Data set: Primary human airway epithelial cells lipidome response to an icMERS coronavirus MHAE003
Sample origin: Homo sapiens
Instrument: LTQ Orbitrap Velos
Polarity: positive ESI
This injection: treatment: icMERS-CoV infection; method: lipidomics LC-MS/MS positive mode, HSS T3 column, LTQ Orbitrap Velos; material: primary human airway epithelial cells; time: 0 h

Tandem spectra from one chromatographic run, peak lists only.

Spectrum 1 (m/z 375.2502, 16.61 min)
291.1939 : 100.0
375.2512 : 98.9
274.1674 : 10.1
318.1811 : 7.7
259.1439 : 5.3
332.2331 : 3.1
255.2316 : 3.0
207.1360 : 2.3
317.1729 : 2.1

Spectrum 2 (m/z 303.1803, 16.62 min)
285.3214 : 100.0
219.1613 : 74.2
220.1358 : 53.4
247.3034 : 33.5
201.2359 : 29.7
135.1187 : 21.4
275.3416 : 18.9
243.2744 : 14.4
149.1317 : 11.3
189.2028 : 9.1
215.1955 : 6.9
245.2231 : 6.4
221.1671 : 5.8
232.2858 : 4.8
179.1500 : 4.2
217.2304 : 3.8
284.6975 : 3.7
181.2056 : 3.6

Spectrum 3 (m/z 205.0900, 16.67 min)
135.0803 : 100.0
205.0876 : 6.5
149.0959 : 5.3
149.1326 : 4.7
107.0490 : 4.5
135.1168 : 3.6
177.1269 : 3.3
121.1012 : 3.1
177.0909 : 2.9
163.1111 : 2.5

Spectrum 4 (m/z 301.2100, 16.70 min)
283.3096 : 100.0
201.1659 : 53.9
140.1435 : 43.4
135.0948 : 26.5
149.1448 : 24.0
264.2036 : 20.7
217.2216 : 20.3
243.2265 : 20.1
245.2251 : 16.6
179.2114 : 16.4
125.1426 : 14.6
292.0878 : 10.9
229.2520 : 10.6
137.1212 : 9.4
259.2408 : 9.0
175.1963 : 8.2
161.1662 : 8.2
201.9408 : 8.2

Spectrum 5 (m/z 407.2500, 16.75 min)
305.1876 : 100.0
304.1844 : 51.6
186.1360 : 50.4
377.2577 : 46.4
185.1279 : 33.1
303.1819 : 25.4
149.0594 : 24.9
169.0257 : 18.9
389.3032 : 15.6
136.1134 : 10.9
167.1177 : 10.5
168.1257 : 10.3
215.1400 : 8.6
135.0800 : 7.5
235.2524 : 5.3
102.0127 : 5.2
381.8743 : 5.1

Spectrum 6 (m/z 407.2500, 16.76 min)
305.2872 : 100.0
377.3763 : 96.5
304.2789 : 95.0
303.2642 : 35.5
376.3657 : 29.0
389.4079 : 22.9
169.0854 : 10.1
375.3576 : 6.9
378.0319 : 4.4
361.4472 : 3.0
333.2739 : 2.4
351.1704 : 2.1

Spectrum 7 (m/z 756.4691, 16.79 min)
739.6675 : 100.0
657.2067 : 25.7
487.4485 : 23.8
738.8628 : 14.7
531.5642 : 7.5
575.5049 : 4.8
359.3515 : 3.1
513.5875 : 3.1
748.0216 : 3.1
635.2218 : 2.9
363.2965 : 2.8
707.7017 : 2.8
425.4836 : 2.7
381.3694 : 2.5
451.4008 : 2.5
443.3138 : 2.3
721.7073 : 2.3
651.7412 : 2.1

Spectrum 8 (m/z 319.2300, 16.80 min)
217.1704 : 100.0
191.2089 : 64.2
179.2273 : 34.9
283.2826 : 28.3
231.2713 : 24.0
302.2618 : 22.3
263.2116 : 21.1
149.1540 : 19.8
141.0278 : 18.3
193.2060 : 13.3
175.1755 : 12.6
207.1446 : 10.3
177.2025 : 10.1
205.2419 : 9.7
262.2887 : 8.9
217.9878 : 8.6
151.1609 : 8.2
275.3425 : 7.0

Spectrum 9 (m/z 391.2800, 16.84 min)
373.4619 : 100.0
149.1202 : 67.8
279.2495 : 66.8
195.2282 : 25.4
307.3827 : 13.4
331.3741 : 13.3
261.2814 : 11.6
167.1729 : 10.1
285.2882 : 8.9
269.3265 : 8.6
347.4194 : 6.6
133.1642 : 6.3
335.4050 : 4.8
359.7236 : 4.7
233.2476 : 4.5
177.1554 : 4.3
372.1864 : 4.3
196.0487 : 3.9

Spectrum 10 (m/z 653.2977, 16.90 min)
597.3902 : 100.0
541.3304 : 20.0
579.5035 : 10.3
635.5437 : 9.7
644.7609 : 2.3

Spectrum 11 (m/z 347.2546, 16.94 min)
329.3894 : 100.0
277.3202 : 78.8
269.2978 : 22.1
291.2722 : 16.5
316.7299 : 13.9
123.0906 : 9.2
133.0587 : 8.9
189.2381 : 8.3
330.2960 : 8.1
287.2470 : 6.5
209.2508 : 4.4
205.2504 : 4.3
230.2466 : 3.3
237.2988 : 3.0

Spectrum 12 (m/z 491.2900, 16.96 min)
473.4790 : 100.0
455.5001 : 35.4
435.4375 : 22.3
417.3783 : 19.2
474.5019 : 6.7
433.4896 : 6.6
446.5158 : 5.3
472.7093 : 4.7
136.1494 : 4.2
419.4010 : 4.1
379.4380 : 2.7
459.5260 : 2.6
456.5428 : 2.4
483.0909 : 2.1
445.4496 : 2.0

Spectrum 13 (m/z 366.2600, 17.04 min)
348.4182 : 100.0
349.3824 : 30.6
331.3719 : 7.0
330.3257 : 2.6
350.1541 : 2.2

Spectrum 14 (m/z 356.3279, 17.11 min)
339.3676 : 100.0
227.2600 : 36.7
140.1387 : 12.6
283.2539 : 12.4
315.3174 : 9.7
313.2892 : 9.2
340.2099 : 8.9
199.2533 : 6.8
285.3525 : 6.5
324.1916 : 6.3
328.3802 : 5.7
190.1664 : 5.6
246.2923 : 5.4
215.2397 : 5.1
259.2222 : 4.8
316.2220 : 4.3

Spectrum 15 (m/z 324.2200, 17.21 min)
279.2661 : 100.0
263.8400 : 37.8
268.2138 : 36.2
267.2771 : 17.0
149.1705 : 16.1
167.2166 : 14.3
280.2685 : 14.2
124.0891 : 13.2
208.1888 : 12.6
230.2161 : 12.0
227.2517 : 11.9
207.0539 : 10.9
186.1380 : 10.8
192.2258 : 9.6
201.2463 : 8.1
308.3849 : 8.0
97.1345 : 7.9

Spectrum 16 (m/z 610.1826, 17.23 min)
285.0092 : 100.0
355.0692 : 96.0
221.0838 : 52.4
299.0614 : 48.8
149.0447 : 42.5
239.0944 : 32.4
281.0509 : 24.8
400.9843 : 21.8
344.9758 : 16.9
418.9950 : 15.9
167.0552 : 15.8
415.0354 : 7.9
225.0426 : 7.0
266.9984 : 4.7
268.9781 : 4.5
359.0272 : 3.1
184.0728 : 2.8
373.0796 : 2.4

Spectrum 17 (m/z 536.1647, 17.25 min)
299.0614 : 100.0
281.0508 : 52.5
149.0446 : 48.3
415.0357 : 41.8
344.9756 : 20.2
167.0553 : 17.4
359.0280 : 14.7
223.0631 : 11.4
221.0836 : 9.5
341.0169 : 6.2
239.0936 : 5.7
225.0419 : 3.1
476.8685 : 3.0
503.1050 : 2.8
417.8559 : 2.8
195.0024 : 2.6
326.9657 : 2.3
355.0691 : 2.1

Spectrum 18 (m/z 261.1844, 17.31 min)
177.1618 : 100.0
243.2441 : 88.1
149.0643 : 38.4
217.2734 : 17.8
135.0827 : 15.6
139.1381 : 14.5
201.2002 : 14.4
242.2824 : 10.2
202.1078 : 7.7
244.0746 : 5.9
233.2762 : 5.2
178.1691 : 5.0
161.1034 : 4.9
165.1494 : 3.7
145.1931 : 2.9
179.2283 : 2.7

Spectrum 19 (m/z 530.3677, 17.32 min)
373.2765 : 100.0
485.4185 : 82.8
404.4268 : 24.7
336.3396 : 15.4
359.3646 : 12.4
512.5630 : 11.9
335.3572 : 10.1
209.1329 : 10.0
403.4194 : 9.5
235.2693 : 7.3
467.4530 : 7.3
513.5362 : 7.2
495.4929 : 6.2
291.2727 : 5.6
165.1622 : 4.6
279.3404 : 4.6
442.4880 : 4.3
486.5092 : 4.0

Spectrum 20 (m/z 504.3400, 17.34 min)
374.3567 : 100.0
375.3129 : 50.5
373.3398 : 42.5
486.4728 : 34.5
487.4888 : 23.6
209.2119 : 5.5
210.2373 : 5.5
235.2430 : 5.2
236.2531 : 4.4
376.0056 : 3.2
279.3286 : 2.9
165.1586 : 2.6
103.0680 : 2.4
485.3794 : 2.3

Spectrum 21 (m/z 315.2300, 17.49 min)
298.3233 : 100.0
259.3223 : 59.7
286.2124 : 53.4
254.1591 : 25.0
298.9653 : 23.1
201.2529 : 19.2
215.2383 : 18.0
232.1236 : 15.3
231.2666 : 13.2
211.1786 : 9.0
150.9877 : 8.3
149.9878 : 6.2

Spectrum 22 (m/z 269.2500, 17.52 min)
251.2817 : 100.0
233.2952 : 54.1
252.1234 : 9.2
137.0860 : 8.9
167.1814 : 8.1
163.1988 : 6.3
109.1499 : 5.0
165.1978 : 4.7
211.1942 : 4.6
113.1310 : 4.4
227.2742 : 4.0
155.1500 : 4.0
212.2515 : 3.4
95.0907 : 3.2
241.2529 : 3.2
151.1778 : 3.2
223.2021 : 2.9
141.0892 : 2.9

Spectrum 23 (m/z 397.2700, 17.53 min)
379.3914 : 100.0
271.2400 : 53.6
275.2174 : 26.6
337.2693 : 24.8
351.4069 : 11.7
341.2670 : 11.2
361.4208 : 10.0
231.2567 : 9.9
149.1139 : 9.1
352.4264 : 7.6
380.3678 : 7.5
388.9197 : 6.4
355.2346 : 6.3
323.2627 : 6.2
267.3111 : 6.0
219.1943 : 4.4
339.4012 : 4.3
319.3690 : 4.2

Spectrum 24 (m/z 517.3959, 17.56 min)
431.3363 : 100.0
517.3969 : 93.7
487.3987 : 11.8
363.2739 : 10.4
461.3344 : 9.7
388.2823 : 7.1
364.2819 : 3.5
444.3436 : 3.2
390.2979 : 2.7
362.2662 : 2.4

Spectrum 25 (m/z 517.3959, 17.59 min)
431.4802 : 100.0
487.5572 : 47.8
364.4194 : 27.6
461.4906 : 25.1
499.5424 : 9.1
363.4103 : 5.3
432.2846 : 3.5
459.5090 : 2.6
500.6087 : 2.5

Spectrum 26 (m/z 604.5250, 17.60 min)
604.5272 : 100.0
492.4013 : 41.3
140.1434 : 34.2
465.3904 : 11.0
380.2767 : 8.0
353.2655 : 6.3
95.0855 : 1.3
133.0859 : 1.2
109.1011 : 1.0
103.0390 : 0.9

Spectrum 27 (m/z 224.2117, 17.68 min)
152.1666 : 100.0
138.1740 : 66.8
153.0858 : 18.0
207.2536 : 12.5
125.0192 : 11.5
166.1898 : 2.6
197.1822 : 2.5
96.9856 : 2.5
100.1387 : 2.2

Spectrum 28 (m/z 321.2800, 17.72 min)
209.2166 : 100.0
303.3129 : 47.9
285.3207 : 6.4
304.2521 : 4.9
247.2702 : 3.7
237.1856 : 3.3
210.2451 : 3.0
289.2668 : 3.0
137.1744 : 3.0
251.2004 : 2.8
219.2664 : 2.6
265.1805 : 2.6
147.1799 : 2.3
243.2728 : 2.1

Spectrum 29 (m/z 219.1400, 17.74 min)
135.1243 : 100.0
149.1921 : 93.1
97.1040 : 29.6
159.1944 : 19.5
145.1138 : 15.5
161.2012 : 12.3
107.1368 : 11.1
160.0453 : 5.8
148.0367 : 3.5
153.0165 : 3.3
108.9921 : 3.1
149.9136 : 2.5

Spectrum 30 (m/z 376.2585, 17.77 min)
358.3630 : 100.0
359.3712 : 39.5
293.3478 : 22.5
331.3467 : 20.2
313.2615 : 11.2
318.3495 : 10.6
316.2986 : 10.3
257.2320 : 10.2
340.3690 : 10.2
302.3036 : 9.7
344.3849 : 9.3
341.3989 : 8.9
334.3163 : 8.2
330.3228 : 6.3
250.3132 : 6.2
317.3451 : 5.5
292.2580 : 5.4
264.0114 : 5.1

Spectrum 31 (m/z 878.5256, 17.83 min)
843.6914 : 100.0
271.0854 : 82.0
861.7468 : 28.9
385.2560 : 27.1
842.4867 : 14.0
499.3468 : 13.2
801.6465 : 9.6
815.5688 : 9.5
613.5280 : 6.9
384.0629 : 6.7
229.1708 : 5.7
403.3685 : 5.5
571.5337 : 5.1
727.6747 : 5.0
687.5773 : 4.8
457.4745 : 4.5
517.4139 : 4.1
498.2408 : 3.6

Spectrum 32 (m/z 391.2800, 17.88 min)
373.4038 : 100.0
279.2098 : 54.7
149.0392 : 43.1
113.1447 : 20.3
195.1908 : 18.4
261.3146 : 13.7
345.2669 : 9.5
374.3282 : 7.0
355.4065 : 6.7
333.3862 : 6.6
307.3360 : 6.2
359.3629 : 6.0
335.2352 : 5.6
285.3121 : 5.3
331.3671 : 4.4
363.4105 : 4.1
263.3076 : 3.5
251.2164 : 3.4

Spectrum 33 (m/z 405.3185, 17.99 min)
387.4051 : 100.0
251.2615 : 91.1
390.4522 : 33.1
333.4118 : 24.4
331.3477 : 24.1
279.1944 : 23.6
303.2257 : 20.6
347.3755 : 14.6
345.3081 : 11.9
388.4280 : 11.8
369.3557 : 11.7
349.2873 : 11.0
359.3982 : 9.2
375.4499 : 8.7
304.2751 : 8.5
389.4093 : 8.4
363.4039 : 7.9
386.3883 : 7.0

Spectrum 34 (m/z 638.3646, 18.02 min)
509.3863 : 100.0
621.5250 : 50.6
283.1652 : 39.4
277.3149 : 28.7
321.3439 : 23.1
151.0354 : 22.7
327.1209 : 14.3
209.2446 : 13.3
620.3949 : 12.7
239.1425 : 8.8
195.1010 : 8.0
165.1616 : 6.9
233.2804 : 5.5
629.7276 : 5.4
371.2534 : 5.1
582.4977 : 3.9
575.4380 : 3.9
297.2282 : 3.7

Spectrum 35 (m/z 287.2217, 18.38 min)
245.2524 : 100.0
177.2092 : 91.5
149.1345 : 83.9
227.2688 : 52.6
259.3217 : 47.4
255.2058 : 44.7
191.1994 : 43.6
270.3335 : 38.2
185.1903 : 26.7
230.2810 : 22.2
187.2309 : 15.8
161.1680 : 9.5
246.2359 : 9.2
189.9983 : 9.1
244.2404 : 8.8
199.0899 : 8.6
213.1616 : 7.2
225.9947 : 6.0

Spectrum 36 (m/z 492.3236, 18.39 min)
475.4393 : 100.0
392.8786 : 50.7
483.8521 : 8.6
380.4000 : 7.1
384.4210 : 4.5
447.5012 : 3.3
432.2637 : 2.2

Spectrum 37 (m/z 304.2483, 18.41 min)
248.2896 : 100.0
287.2148 : 59.2
189.1868 : 52.8
181.0447 : 31.7
178.1751 : 28.6
149.1339 : 27.4
152.0443 : 24.4
259.1627 : 23.4
260.3060 : 22.6
204.2603 : 19.1
275.2014 : 19.0
122.0403 : 18.3
241.0232 : 18.0
206.2267 : 17.1
140.9508 : 15.7
207.1577 : 13.9
224.2636 : 12.8
154.1430 : 10.5

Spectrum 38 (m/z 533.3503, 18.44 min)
515.5083 : 100.0
516.5818 : 42.7
488.4786 : 28.1
475.5614 : 26.4
473.3540 : 24.9
497.5253 : 20.4
524.9113 : 19.6
421.5171 : 18.5
441.4406 : 16.1
477.4232 : 16.1
501.5732 : 14.9
403.4446 : 14.2
503.5211 : 11.8
487.5925 : 9.7
195.1381 : 9.6
433.6741 : 7.7
420.4763 : 7.6
474.4736 : 7.6

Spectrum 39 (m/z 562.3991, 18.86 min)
545.5242 : 100.0
553.4215 : 98.2
544.5787 : 85.7
554.0506 : 37.0
499.3115 : 16.8
432.7659 : 15.2
454.6612 : 14.3
517.5557 : 13.4
530.4476 : 12.5
281.3149 : 12.1
495.6762 : 11.6
543.8306 : 11.1
526.3881 : 9.8
476.4530 : 8.9
450.5345 : 8.8
423.5013 : 8.0
433.4520 : 7.7
475.5068 : 7.6

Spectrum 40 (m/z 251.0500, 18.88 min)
123.1270 : 100.0
195.2092 : 56.4
153.1080 : 43.3
138.1511 : 42.0
181.1570 : 40.5
117.1570 : 37.2
175.2270 : 36.4
209.1932 : 35.2
166.0702 : 20.5
210.1542 : 20.4
85.0188 : 19.7
112.0495 : 19.5
71.0689 : 16.6
197.2494 : 15.6
121.1648 : 13.9
182.2046 : 12.9
130.9418 : 11.8

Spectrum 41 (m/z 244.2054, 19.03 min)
226.2190 : 100.0
189.8491 : 16.0
94.8759 : 11.0
188.2291 : 10.7
206.0887 : 10.0
172.9181 : 9.8
146.9265 : 7.7
156.1005 : 7.0
139.1044 : 6.6
186.8419 : 6.5

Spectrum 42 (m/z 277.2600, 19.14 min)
259.3260 : 100.0
149.1878 : 23.1
231.2586 : 17.7
175.2040 : 11.0
260.2972 : 10.6
249.2482 : 10.0
217.2609 : 8.8
123.1256 : 6.0
181.2213 : 4.5
244.1878 : 3.4
147.1000 : 3.1
169.2195 : 2.9
165.8930 : 2.2
213.1097 : 2.1
131.9929 : 2.1

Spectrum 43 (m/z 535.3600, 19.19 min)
475.5172 : 100.0
517.5062 : 26.3
518.4462 : 9.9
477.5078 : 9.5
479.4169 : 7.7
526.8402 : 7.0
490.5468 : 6.7
499.5990 : 6.6
503.5414 : 6.3
474.7866 : 5.9
446.9730 : 5.6
403.4174 : 5.3
438.6662 : 5.3
489.4388 : 4.5
459.4358 : 4.4
423.5200 : 4.2
199.1178 : 4.1
215.2075 : 4.1

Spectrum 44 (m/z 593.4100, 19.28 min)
535.5008 : 100.0
575.6655 : 26.3
534.5284 : 22.1
584.6958 : 18.3
537.4656 : 10.3
533.4734 : 8.3
581.9792 : 7.8
576.6204 : 7.4
561.5886 : 6.9
548.4606 : 5.9
574.8192 : 5.6
582.7621 : 4.7
557.6045 : 4.5
585.5859 : 4.4
530.5104 : 3.0
536.4347 : 2.9
453.6534 : 2.9
508.3284 : 2.7

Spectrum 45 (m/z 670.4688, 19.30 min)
196.1833 : 100.0
195.0537 : 70.8
653.4816 : 69.0
652.5432 : 55.4
611.5059 : 54.4
607.4838 : 37.8
635.5041 : 35.0
610.5352 : 34.2
625.7499 : 29.0
612.5496 : 25.0
614.4130 : 21.6
594.6210 : 19.3
622.5495 : 17.3
558.7676 : 15.2
552.5945 : 15.1
659.2246 : 13.5
571.9634 : 13.4
595.3107 : 12.5

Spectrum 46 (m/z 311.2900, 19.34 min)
165.2123 : 100.0
233.2971 : 59.8
97.1144 : 27.4
193.2146 : 27.1
169.1912 : 22.7
81.0970 : 19.4
276.2046 : 16.0
165.9473 : 13.5
135.0723 : 11.2
234.0414 : 7.7
197.2543 : 6.8
193.8753 : 6.2
143.1602 : 4.1
206.2069 : 4.0
121.1376 : 3.5
292.3533 : 3.4
255.2493 : 3.0
252.2050 : 2.9

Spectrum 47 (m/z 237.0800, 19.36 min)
195.1284 : 100.0
179.0886 : 6.1
220.1906 : 2.8
180.2284 : 2.7
167.1881 : 2.5
163.2074 : 2.3
135.0473 : 2.2
109.1436 : 2.2

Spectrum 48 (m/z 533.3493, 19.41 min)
477.4965 : 100.0
473.4492 : 78.8
525.3113 : 66.5
488.7034 : 64.3
476.5371 : 60.7
392.8698 : 59.1
515.5167 : 43.4
459.4606 : 43.0
299.3415 : 37.5
291.2760 : 32.9
469.5008 : 32.2
241.2133 : 32.2
390.7064 : 28.9
417.3398 : 28.6
363.2802 : 27.6
441.8527 : 27.0
447.2756 : 25.7
475.5516 : 23.4

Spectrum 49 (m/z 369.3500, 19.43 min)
327.4005 : 100.0
247.2939 : 42.5
325.3249 : 29.8
281.3122 : 21.2
191.2027 : 19.8
225.2628 : 19.5
337.1473 : 18.1
308.6644 : 18.1
310.3406 : 16.5
185.2054 : 10.4
285.2261 : 10.3
149.1251 : 10.3
312.3844 : 9.1
321.2948 : 8.9
326.2944 : 8.8

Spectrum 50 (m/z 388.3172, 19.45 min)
352.2070 : 100.0
332.1491 : 83.1
269.2476 : 65.5
133.0855 : 32.8
353.2014 : 30.9
370.3030 : 26.1
181.0168 : 20.0
270.2128 : 19.0
247.1686 : 17.5
272.9809 : 17.2
270.0693 : 16.7
106.9096 : 15.4
150.1881 : 14.4

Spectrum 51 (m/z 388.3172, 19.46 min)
371.4566 : 100.0
343.3614 : 38.7
332.3620 : 36.6
325.3558 : 30.1
353.3636 : 17.1
269.3031 : 11.0
331.3918 : 10.9
369.6687 : 9.6
328.3694 : 8.6
333.0714 : 7.3
307.3839 : 5.9
360.2436 : 5.9
373.3897 : 5.1
255.3189 : 4.2
351.6615 : 4.0
346.1954 : 3.9
244.1951 : 3.7
109.1269 : 3.7

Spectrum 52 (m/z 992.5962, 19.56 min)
271.1071 : 100.0
957.9546 : 39.7
957.3409 : 33.4
385.3969 : 25.2
613.4071 : 17.4
915.7344 : 16.6
975.8853 : 14.6
974.9061 : 12.3
907.7358 : 12.0
517.4564 : 12.0
571.5692 : 11.2
229.2650 : 11.1
934.6465 : 10.9
727.5779 : 10.3
834.6207 : 10.1
499.0011 : 9.9
801.7174 : 9.8
930.5524 : 9.8

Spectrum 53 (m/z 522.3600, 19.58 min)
504.5662 : 100.0
477.5035 : 92.2
184.1227 : 78.5
476.5375 : 16.6
184.7965 : 9.4
505.4240 : 8.5
420.4599 : 4.8
459.5611 : 4.8
503.7474 : 4.6
462.5515 : 4.4
478.5228 : 3.6
475.8619 : 2.9

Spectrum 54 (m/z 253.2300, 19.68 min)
235.2693 : 100.0
181.2318 : 58.9
196.2525 : 55.5
236.2717 : 33.3
138.1526 : 22.3
180.2298 : 22.0
139.1664 : 14.4
195.2352 : 13.8
211.2005 : 11.1
153.1317 : 9.6
137.1734 : 6.0
197.2506 : 5.3
182.1243 : 5.1
151.1208 : 4.7
157.1561 : 2.4
183.1951 : 2.3

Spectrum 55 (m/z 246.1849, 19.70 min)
229.2581 : 100.0
189.2201 : 41.9
187.2129 : 40.3
161.2040 : 39.5
203.0950 : 38.9
190.2257 : 28.2
209.8701 : 18.7
148.1273 : 14.7
149.1504 : 14.1
125.1645 : 10.5
200.2027 : 8.7
135.1311 : 8.4
144.1603 : 5.2

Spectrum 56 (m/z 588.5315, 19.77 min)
476.5782 : 100.0
449.5398 : 77.6
481.3025 : 21.4
482.0920 : 10.1
570.5983 : 5.4
477.1869 : 5.4
364.4269 : 5.1
528.3285 : 3.0
571.6517 : 3.0
579.9011 : 2.4
450.3367 : 2.3
337.3972 : 2.1

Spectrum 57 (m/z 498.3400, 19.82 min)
184.0730 : 100.0
104.1070 : 69.7
185.0766 : 45.6
186.0771 : 34.6
442.2196 : 21.1
105.1103 : 19.3
480.3357 : 15.6
441.2181 : 3.4
315.2794 : 3.1
344.3466 : 2.2
106.1106 : 2.2
346.3433 : 2.1

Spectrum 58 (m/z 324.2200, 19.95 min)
306.3445 : 100.0
307.3764 : 44.3
279.3275 : 37.4
266.3291 : 16.5
225.2023 : 10.6
212.2549 : 8.8
267.3049 : 8.0
154.1618 : 7.7
211.2554 : 5.5
96.9866 : 5.2
224.2740 : 5.1
226.2712 : 4.5
281.3486 : 4.2
165.1483 : 3.7
241.2427 : 3.6
221.2768 : 3.1
189.1979 : 2.9
269.2966 : 2.9

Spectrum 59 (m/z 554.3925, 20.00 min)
496.4664 : 100.0
537.5797 : 32.3
536.5471 : 14.6
509.5443 : 13.5
491.5436 : 10.9
481.3192 : 9.8
314.1961 : 7.0
255.1462 : 6.3
535.6782 : 5.5
498.3635 : 5.1
495.4230 : 4.8
497.4245 : 4.4
284.0902 : 3.9
511.3831 : 3.7
508.7803 : 3.5
519.5192 : 3.2
494.5371 : 2.9
181.0846 : 2.7

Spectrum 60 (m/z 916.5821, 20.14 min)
255.2410 : 100.0
899.8774 : 39.5
899.2421 : 10.1
255.8788 : 7.2
829.8134 : 5.4
515.5121 : 4.7
387.4580 : 3.4
269.2638 : 3.3
559.5135 : 2.7
518.4955 : 2.1
